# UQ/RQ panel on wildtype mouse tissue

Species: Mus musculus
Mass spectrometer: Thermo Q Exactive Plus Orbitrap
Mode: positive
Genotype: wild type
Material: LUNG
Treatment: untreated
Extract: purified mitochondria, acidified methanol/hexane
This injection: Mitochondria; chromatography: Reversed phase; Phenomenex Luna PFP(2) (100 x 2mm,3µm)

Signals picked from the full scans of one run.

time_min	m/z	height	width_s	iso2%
0.38	709.519	1.4e4	1	-
0.38	667.258	1.4e4	1	-
0.38	845.679	1.5e4	8	-
0.39	638.401	1.3e4	1	-
0.41	709.513	1.5e4	3	-
0.42	694.925	1.3e4	2	-
0.42	628.385	1.4e4	1	-
0.44	694.421	1.8e4	4	-
0.44	814.542	1.5e4	3	-
0.45	870.696	2.3e4	2	-
0.45	650.394	2.0e4	4	-
0.45	628.386	1.9e4	3	-
0.46	721.559	1.5e4	3	-
0.46	606.368	1.9e4	4	-
0.46	702.536	1.7e4	3	-
0.46	797.579	1.2e4	6	-
0.46	845.696	3.1e4	4	-
0.46	629.549	2.1e4	8	-
0.46	717.549	1.6e4	1	-
0.46	658.510	1.4e4	4	-
0.46	839.560	1.2e4	7	-
0.47	835.611	3.4e4	4	-
0.47	763.613	3.1e4	6	-
0.47	744.564	2.7e4	4	-
0.47	764.518	1.8e4	4	-
0.47	703.571	1.7e4	5	-
0.47	674.512	1.3e4	3	-
0.47	704.531	1.3e4	2	-
0.47	840.562	4.0e4	4	-
0.47	813.536	4.0e4	4	-
0.47	954.789	3.1e4	4	-
0.47	780.572	2.7e4	6	-
0.47	635.461	1.8e4	4	-
0.47	889.573	1.2e4	8	-
0.47	870.704	4.0e4	3	-
0.47	796.582	3.5e4	4	-
0.47	926.758	3.5e4	3	-
0.47	720.556	3.5e4	5	-
0.47	722.504	3.0e4	4	-
0.47	785.586	2.7e4	5	-
0.47	814.528	2.4e4	4	-
0.47	819.599	2.4e4	5	-
0.47	832.601	2.3e4	4	-
0.47	814.697	1.9e4	6	-
0.47	642.516	1.9e4	3	-
0.47	600.469	1.8e4	4	-
0.47	906.604	1.7e4	10	-
0.47	872.644	1.7e4	1	-
0.47	772.533	1.6e4	4	-
0.47	914.761	1.5e4	3	-
0.47	641.367	1.4e4	2	-
0.47	833.442	1.2e4	3	-
0.47	813.679	3.5e4	5	-
0.47	754.543	3.4e4	5	-
0.47	692.523	2.9e4	5	25
0.47	709.518	2.2e4	5	-
0.47	817.457	2.2e4	2	-
0.47	886.762	2.1e4	3	-
0.47	702.540	2.1e4	2	-
0.47	688.525	1.8e4	3	-
0.47	610.623	1.7e4	1	-
0.47	616.467	1.5e4	3	-
0.47	686.540	1.5e4	4	-
0.47	952.772	1.5e4	3	-
0.47	660.489	1.4e4	3	-
0.48	787.595	4.1e4	5	-
0.48	730.568	3.6e4	4	-
0.48	634.455	3.4e4	4	-
0.48	775.547	3.4e4	4	-
0.48	846.614	3.4e4	7	-
0.48	678.481	3.3e4	4	-
0.48	811.589	3.2e4	3	-
0.48	672.525	2.5e4	3	-
0.48	757.562	2.0e4	5	-
0.48	731.581	1.7e4	3	-
0.48	614.485	1.6e4	3	-
0.48	651.536	1.6e4	5	-
0.48	804.570	1.5e4	4	-
0.48	892.674	1.4e4	1	-
0.48	717.535	1.4e4	5	-
0.48	696.435	2.8e4	1	-
0.48	644.498	2.4e4	4	-
0.48	888.572	2.3e4	28	-
0.48	692.408	1.5e4	2	-
0.48	604.358	1.4e4	2	-
0.48	652.413	3.9e4	2	-
0.48	736.435	1.3e4	2	-
0.48	648.378	1.7e4	1	-
0.48	681.485	1.4e4	4	-
0.49	814.539	2.2e4	3	-
0.50	772.522	1.4e4	1	-
0.51	888.572	1.7e4	2	-
0.52	796.584	1.4e4	2	-
0.61	722.505	1.2e4	2	-
0.62	840.572	1.5e4	4	-
0.62	870.697	1.3e4	2	-
0.63	780.564	1.4e4	4	-
0.63	774.540	2.4e4	15	-
0.64	814.696	1.4e4	3	-
0.64	816.712	1.8e4	10	-
0.64	749.530	2.7e4	41	-
0.64	700.530	2.4e4	40	-
0.64	785.586	1.5e4	21	-
0.65	649.430	1.4e4	3	-
0.65	744.564	1.3e4	3	-
0.66	813.683	2.4e4	9	-
0.66	742.540	2.3e4	28	-
0.66	838.548	2.0e4	9	-
0.66	796.575	1.3e4	2	-
0.66	870.705	1.5e4	4	-
0.66	775.552	1.3e4	11	-
0.67	616.465	2.0e4	3	-
0.67	796.584	1.4e4	2	-
0.67	744.563	1.4e4	14	-
0.67	819.591	1.3e4	3	-
0.68	814.681	1.4e4	8	-
0.68	927.760	1.2e4	7	-
0.69	753.554	1.4e4	5	-
0.69	674.507	1.3e4	3	-
0.69	841.571	1.3e4	8	-
0.70	778.560	1.4e4	2	-
0.71	716.536	1.9e4	25	-
0.71	906.604	1.8e4	17	-
0.72	807.575	4.0e4	79	-
0.72	888.571	2.0e4	12	-
0.73	887.567	3.6e4	142	-
0.73	629.551	2.0e4	34	-
0.73	835.611	1.7e4	11	-
0.73	809.590	1.6e4	13	-
0.74	681.486	2.1e4	27	-
0.74	880.595	1.3e4	16	-
0.74	814.526	1.8e4	2	-
0.74	833.439	1.7e4	3	-
0.75	602.447	1.3e4	2	-
0.76	813.537	2.0e4	9	-
0.76	909.540	1.9e4	18	-
0.76	813.553	1.9e4	2	-
0.77	832.596	1.2e4	13	-
0.78	813.538	1.8e4	1	-
0.78	811.598	1.7e4	12	-
0.78	755.542	1.3e4	7	-
0.78	814.683	1.2e4	3	-
0.78	753.551	1.2e4	1	-
0.79	813.673	2.0e4	1	-
0.79	902.753	1.5e4	85	-
0.79	780.564	1.5e4	10	-
0.80	704.507	1.4e4	1	-
0.80	813.536	2.0e4	2	-
0.81	816.711	1.8e4	24	-
0.81	819.597	1.6e4	36	-
0.81	709.513	2.1e4	17	-
0.81	845.696	1.3e4	3	-
0.82	660.491	1.7e4	2	-
0.83	813.556	1.9e4	2	-
0.83	833.243	2.3e4	203	-
0.83	884.598	1.9e4	2	-
0.84	616.465	2.3e4	3	-
0.84	870.694	1.3e4	2	-
0.85	813.538	1.9e4	1	-
0.86	888.571	2.0e4	5	-
0.86	730.564	1.7e4	22	-
0.86	789.634	2.8e4	16	-
0.87	813.554	2.3e4	6	-
0.87	846.615	2.0e4	45	-
0.88	838.548	2.3e4	61	-
0.88	619.520	1.7e4	2	-
0.89	689.576	1.3e4	1	-
0.89	768.773	1.3e4	1	-
0.89	688.583	2.0e4	1	-
0.89	768.829	1.5e4	1	-
0.89	870.692	1.4e4	1	-
0.90	789.617	2.5e4	2	-
0.90	813.685	2.3e4	6	-
0.90	809.588	1.5e4	9	-
0.90	811.598	1.5e4	5	-
0.92	763.613	2.1e4	25	-
0.92	814.683	1.3e4	6	-
0.93	770.561	1.4e4	6	-
0.94	813.536	2.5e4	6	-
0.94	854.577	1.5e4	2	-
0.94	845.695	1.3e4	1	-
0.95	854.585	1.5e4	3	-
0.95	906.610	1.3e4	1	-
0.95	820.608	2.4e4	3	-
0.95	809.594	1.4e4	4	-
0.96	835.613	1.8e4	8	-
0.96	811.572	1.4e4	1	-
0.96	814.540	2.0e4	1	-
0.98	753.551	1.3e4	1	-
0.99	813.675	2.2e4	2	-
0.99	785.583	1.6e4	4	-
0.99	767.546	1.7e4	28	-
0.99	780.565	1.5e4	13	-
1.00	835.612	1.8e4	3	-
1.01	722.503	3.0e4	7	-
1.01	813.683	2.5e4	17	-
1.01	870.703	1.7e4	32	-
1.01	730.565	1.6e4	13	-
1.03	819.604	1.5e4	2	-
1.03	813.539	2.2e4	1	-
1.03	709.518	1.6e4	2	-
1.03	727.547	1.4e4	27	-
1.03	774.550	1.5e4	2	-
1.04	678.479	3.2e4	7	-
1.05	813.556	2.0e4	1	-
1.05	832.596	1.2e4	10	-
1.05	651.535	1.6e4	44	-
1.05	646.502	1.4e4	3	-
1.05	679.483	1.3e4	5	-
1.07	634.454	3.5e4	6	-
1.07	774.537	1.5e4	3	-
1.07	742.544	1.5e4	1	-
1.07	835.612	1.6e4	12	-
1.08	747.578	2.7e4	61	-
1.09	845.678	1.4e4	8	-
1.09	774.550	1.4e4	1	-
1.09	635.457	1.7e4	6	-
1.09	813.553	2.0e4	2	-
1.09	909.542	1.5e4	12	-
1.10	811.593	1.7e4	19	-
1.10	813.538	2.1e4	5	-
1.11	814.536	2.0e4	31	-
1.12	832.601	1.3e4	3	-
1.13	702.537	3.5e4	5	-
1.14	703.553	1.6e4	3	-
1.15	813.553	2.2e4	2	-
1.16	835.618	1.5e4	5	-
1.17	778.046	1.3e4	2	-
1.17	778.566	1.5e4	20	-
1.18	796.569	1.4e4	14	-
1.19	813.552	2.0e4	1	-
1.20	755.536	2.4e4	4	-
1.20	615.489	3.6e4	3	-
1.21	756.034	1.5e4	3	-
1.21	816.713	1.5e4	2	-
1.22	709.507	1.7e4	2	-
1.23	734.020	1.7e4	3	-
1.23	727.547	1.5e4	36	-
1.23	785.585	1.5e4	15	-
1.24	813.685	2.4e4	3	-
1.24	629.551	1.9e4	14	-
1.24	814.537	2.5e4	23	-
1.25	711.506	2.7e4	3	-
1.25	848.631	1.5e4	4	-
1.25	774.548	1.3e4	1	-
1.25	726.544	3.3e4	86	-
1.25	780.564	1.6e4	13	-
1.25	796.556	1.4e4	1	-
1.25	767.548	1.3e4	29	-
1.26	712.010	1.8e4	2	-
1.26	753.559	1.5e4	24	-
1.27	909.541	1.5e4	19	-
1.27	774.535	1.3e4	1	-
1.27	689.494	2.7e4	3	-
1.28	716.537	1.3e4	15	-
1.28	813.535	2.3e4	2	-
1.29	804.602	2.0e4	2	-
1.29	774.553	1.3e4	3	-
1.30	667.479	2.8e4	3	-
1.31	813.554	2.1e4	1	-
1.31	811.599	1.7e4	2	-
1.31	730.567	1.6e4	9	-
1.32	645.968	2.1e4	3	-
1.33	811.592	1.8e4	7	-
1.34	645.465	2.3e4	4	-
1.34	780.562	1.6e4	41	-
1.35	813.536	2.1e4	3	-
1.35	763.601	1.6e4	1	-
1.35	738.542	1.3e4	43	-
1.36	846.616	2.0e4	11	-
1.37	623.447	2.6e4	3	-
1.37	628.541	3.9e4	48	-
1.37	813.553	2.0e4	1	-
1.38	785.587	1.5e4	29	-
1.38	954.788	1.3e4	65	-
1.39	601.942	1.6e4	3	-
1.40	722.504	1.6e4	21	-
1.41	601.438	2.3e4	3	-
1.42	813.535	2.2e4	2	-
1.42	796.567	1.6e4	16	-
1.42	813.682	2.6e4	24	-
1.45	795.570	1.5e4	15	-
1.45	629.539	1.6e4	2	-
1.45	870.703	1.5e4	11	-
1.45	845.698	1.3e4	3	-
1.45	692.524	1.9e4	114	-
1.46	753.560	1.5e4	7	-
1.48	641.367	1.3e4	4	-
1.50	834.243	2.1e4	208	-
1.50	813.538	2.2e4	4	-
1.50	811.593	1.8e4	17	-
1.51	819.597	1.7e4	31	-
1.52	816.711	1.9e4	31	-
1.52	906.602	1.6e4	45	-
1.52	740.526	1.2e4	30	-
1.53	835.611	1.8e4	22	-
1.53	628.541	3.8e4	118	-
1.54	888.576	1.6e4	2	-
1.55	774.595	1.9e4	2	-
1.55	775.583	1.3e4	3	-
1.56	814.546	2.0e4	1	-
1.57	813.553	2.4e4	6	-
1.58	846.617	1.8e4	12	-
1.58	774.584	1.6e4	1	-
1.58	909.546	1.4e4	5	-
1.59	719.543	3.9e4	75	-
1.60	814.537	2.3e4	8	-
1.60	722.501	1.5e4	3	-
1.61	716.543	1.3e4	48	-
1.62	774.559	1.2e4	3	-
1.62	730.568	2.9e4	7	-
1.62	731.580	1.6e4	5	-
1.62	749.533	1.5e4	22	-
1.63	813.538	2.5e4	2	-
1.64	909.538	1.3e4	3	-
1.65	721.556	1.2e4	12	-
1.66	722.511	1.3e4	2	-
1.66	813.682	2.6e4	10	-
1.67	813.536	2.3e4	1	-
1.67	814.683	1.3e4	12	-
1.68	835.617	1.4e4	3	-
1.68	814.534	1.9e4	16	-
1.68	686.542	2.4e4	4	-
1.68	813.552	2.0e4	1	-
1.69	747.558	2.3e4	3	-
1.70	813.541	2.1e4	3	-
1.71	870.703	1.7e4	6	-
1.74	726.024	1.4e4	4	-
1.75	642.517	2.4e4	5	-
1.75	846.626	1.6e4	1	-
1.76	722.504	1.5e4	8	-
1.76	704.513	1.3e4	3	-
1.76	835.608	1.3e4	2	-
1.78	704.010	1.4e4	3	-
1.78	870.697	1.6e4	5	-
1.79	709.512	1.7e4	11	-
1.79	835.616	1.5e4	3	-
1.79	813.556	2.1e4	4	-
1.79	703.501	1.9e4	2	-
1.79	813.536	2.1e4	4	-
1.79	811.598	1.9e4	4	-
1.80	838.546	1.8e4	3	-
1.80	870.704	1.7e4	19	-
1.80	722.503	1.4e4	6	-
1.81	811.590	1.8e4	1	-
1.81	704.521	1.3e4	6	-
1.82	681.491	2.8e4	6	-
1.82	747.577	2.0e4	10	-
1.83	811.595	2.2e4	15	-
1.84	681.997	1.3e4	3	-
1.85	813.680	2.3e4	6	-
1.86	846.616	1.8e4	11	-
1.86	796.570	1.5e4	12	-
1.88	659.485	1.9e4	5	-
1.88	816.703	1.5e4	1	-
1.90	835.613	1.8e4	4	-
1.90	816.712	1.9e4	3	-
1.90	845.694	1.3e4	1	-
1.90	785.591	1.3e4	19	-
1.92	819.597	1.7e4	24	-
1.93	813.686	2.2e4	1	-
1.93	637.470	2.2e4	4	-
1.93	730.564	1.5e4	8	-
1.95	814.532	1.6e4	5	-
1.95	909.546	1.3e4	37	-
1.95	796.569	1.3e4	3	-
1.96	835.612	1.6e4	7	-
1.96	767.548	1.4e4	43	-
1.97	813.550	2.5e4	2	-
1.97	816.714	1.8e4	7	-
1.98	846.621	1.6e4	5	-
1.98	814.536	1.7e4	3	-
2.00	615.459	1.9e4	5	-
2.01	747.577	2.0e4	33	-
2.01	795.574	1.8e4	34	-
2.02	813.538	2.1e4	2	-
2.02	816.702	1.6e4	1	-
2.02	814.684	1.3e4	4	-
2.02	845.695	1.4e4	2	-
2.04	722.502	1.6e4	13	-
2.04	785.578	1.2e4	2	-
2.05	796.566	1.4e4	5	-
2.07	709.512	1.8e4	34	-
2.07	835.606	1.5e4	2	-
2.08	814.683	1.4e4	3	-
2.09	730.561	1.6e4	7	-
2.09	814.531	1.7e4	1	-
2.10	814.537	1.7e4	3	-
2.10	906.259	1.2e4	206	-
2.12	835.614	1.8e4	15	-
2.14	909.538	1.3e4	2	-
2.14	813.674	2.2e4	1	-
2.16	813.552	2.2e4	2	-
2.16	814.541	1.5e4	3	-
2.16	722.505	1.5e4	5	-
2.16	819.599	1.6e4	5	-
2.18	813.538	2.2e4	6	-
2.19	785.576	1.3e4	2	-
2.20	730.562	1.5e4	8	-
2.21	811.593	2.2e4	8	-
